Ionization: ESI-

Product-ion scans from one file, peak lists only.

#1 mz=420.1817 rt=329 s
{420.1818 1000}

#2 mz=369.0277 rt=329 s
{96.9601 117, 202.0788 121, 259.1010 199, 295.0778 150, 331.0546 157, 333.0516 351, 369.0281 1000}

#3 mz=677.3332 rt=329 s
{677.3333 1000}

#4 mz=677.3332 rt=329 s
{202.0788 82, 207.1389 221, 250.1448 101, 251.1288 1000, 294.1711 200}

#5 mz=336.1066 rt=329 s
{336.1066 1000}

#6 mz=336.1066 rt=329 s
{61.9883 35, 202.0788 76, 207.1389 351, 251.1288 1000, 336.1063 561}

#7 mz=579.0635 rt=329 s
{579.0635 1000}

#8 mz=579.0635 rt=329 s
{126.9050 751, 202.0788 78, 231.0774 82, 517.0630 208, 535.0734 1000, 536.0769 42, 579.0631 237}

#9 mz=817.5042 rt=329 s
{130.0623 80, 202.0788 107, 235.1816 97, 252.2084 102, 270.2189 143, 384.2616 94, 414.2720 125, 680.4724 214, 710.4825 1000, 711.4846 105, 754.5085 85}

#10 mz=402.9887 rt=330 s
{96.9601 115, 202.0788 141, 293.0623 101, 329.0388 90, 331.0358 99, 365.0154 93, 367.0120 312, 402.9887 1000}

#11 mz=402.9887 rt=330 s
{96.9600 82, 202.0788 135, 293.0623 92, 329.0386 92, 331.0359 96, 365.0151 114, 367.0121 347, 402.9884 1000}

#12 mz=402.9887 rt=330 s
{96.9602 116, 202.0788 137, 293.0624 128, 329.0392 115, 331.0359 132, 365.0153 101, 367.0125 327, 402.9889 1000}

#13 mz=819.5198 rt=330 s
{202.0788 80, 384.2614 241, 682.4859 130, 712.4971 774, 756.5234 321, 819.5189 1000}

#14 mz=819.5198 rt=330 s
{384.2614 212, 682.4868 120, 712.4976 730, 756.5235 302, 819.5193 1000}

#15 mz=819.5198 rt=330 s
{384.2613 191, 712.4974 687, 756.5234 302, 819.5191 1000}

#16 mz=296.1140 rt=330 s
{293.1178 122, 296.1140 1000}

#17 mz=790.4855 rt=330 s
{98.0247 124, 235.1815 157, 252.2084 172, 270.2186 223, 384.2615 114, 414.2721 121, 680.4712 203, 710.4822 1000}

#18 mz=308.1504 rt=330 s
{308.1505 1000}

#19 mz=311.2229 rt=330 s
{173.0819 349, 311.2225 1000}

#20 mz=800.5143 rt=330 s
{202.0788 201, 235.1817 155, 252.2088 161, 270.2189 197, 414.2721 134, 680.4717 220, 710.4829 1000}

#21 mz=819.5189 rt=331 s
{91.0589 46, 202.0788 72, 366.2510 60, 384.2613 264, 414.2716 55, 682.4866 147, 711.4842 44, 712.4968 870, 713.5002 70, 756.5228 343, 819.5189 1000}

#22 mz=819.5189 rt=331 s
{202.0788 84, 384.2616 223, 682.4871 118, 712.4971 741, 713.4993 68, 756.5233 308, 819.5201 1000}

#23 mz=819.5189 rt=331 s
{384.2617 170, 682.4877 92, 712.4984 547, 756.5245 251, 819.5233 1000}

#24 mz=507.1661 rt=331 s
{507.1660 1000}

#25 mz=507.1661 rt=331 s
{202.0788 66, 340.1312 670, 341.1371 63, 384.1212 158, 463.1759 99, 507.1664 1000}

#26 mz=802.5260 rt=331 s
{202.0788 162, 255.2329 150, 279.2336 396, 384.2614 426, 398.2772 242, 682.4865 167, 696.5035 1000, 712.4973 936, 740.5289 408, 742.5397 601, 756.5239 923}

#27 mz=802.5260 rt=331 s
{202.0788 106, 255.2330 254, 279.2332 647, 384.2617 200, 712.4978 430, 742.5397 1000, 743.5450 93, 756.5240 460}

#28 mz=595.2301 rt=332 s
{595.2300 1000}

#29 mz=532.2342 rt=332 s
{532.2342 1000}

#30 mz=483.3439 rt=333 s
{483.3439 1000}

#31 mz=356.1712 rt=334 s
{293.1759 1000, 294.1793 172, 356.1712 162}

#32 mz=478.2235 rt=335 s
{478.2235 1000}

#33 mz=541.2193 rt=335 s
{541.2194 1000}

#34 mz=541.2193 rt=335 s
{232.0615 712, 409.1530 1000, 478.2234 971}

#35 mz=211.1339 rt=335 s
{207.1390 50, 211.1340 1000}

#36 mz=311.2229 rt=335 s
{311.2229 1000}

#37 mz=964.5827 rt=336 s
{964.5828 1000}

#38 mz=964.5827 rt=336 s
{202.0788 82, 297.2182 72, 327.2401 71, 369.2499 88, 382.2450 74, 384.2617 62, 396.2610 62, 426.2715 144, 694.4863 63, 724.4979 260, 754.5074 263, 798.5345 74, 844.5400 212, 888.5654 195, 918.5764 1000, 919.5796 108}

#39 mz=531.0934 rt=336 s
{531.0934 1000}

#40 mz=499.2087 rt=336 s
{499.2087 1000}

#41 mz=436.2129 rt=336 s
{436.2129 1000}

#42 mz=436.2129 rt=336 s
{190.0512 928, 367.1471 1000}

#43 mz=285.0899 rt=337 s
{285.0899 1000}

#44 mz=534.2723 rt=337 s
{534.2723 1000}

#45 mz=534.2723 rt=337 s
{361.2243 98, 534.2722 1000}

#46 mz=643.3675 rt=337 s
{71.4861 48, 202.0788 107, 580.3715 149, 643.3674 1000}

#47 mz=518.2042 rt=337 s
{518.2033 1000}

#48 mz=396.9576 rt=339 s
{126.9052 76, 197.0609 19, 202.0788 22, 241.0507 49, 269.0457 267, 396.9580 1000}

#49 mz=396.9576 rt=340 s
{126.9052 68, 197.0606 22, 202.0788 61, 241.0507 50, 269.0456 288, 396.9576 1000}

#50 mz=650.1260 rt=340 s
{126.9051 1000, 189.0431 34, 202.0788 33, 234.0772 27, 410.1612 123, 454.1505 159, 581.0551 44, 650.1255 323}

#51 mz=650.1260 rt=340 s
{650.1261 1000}
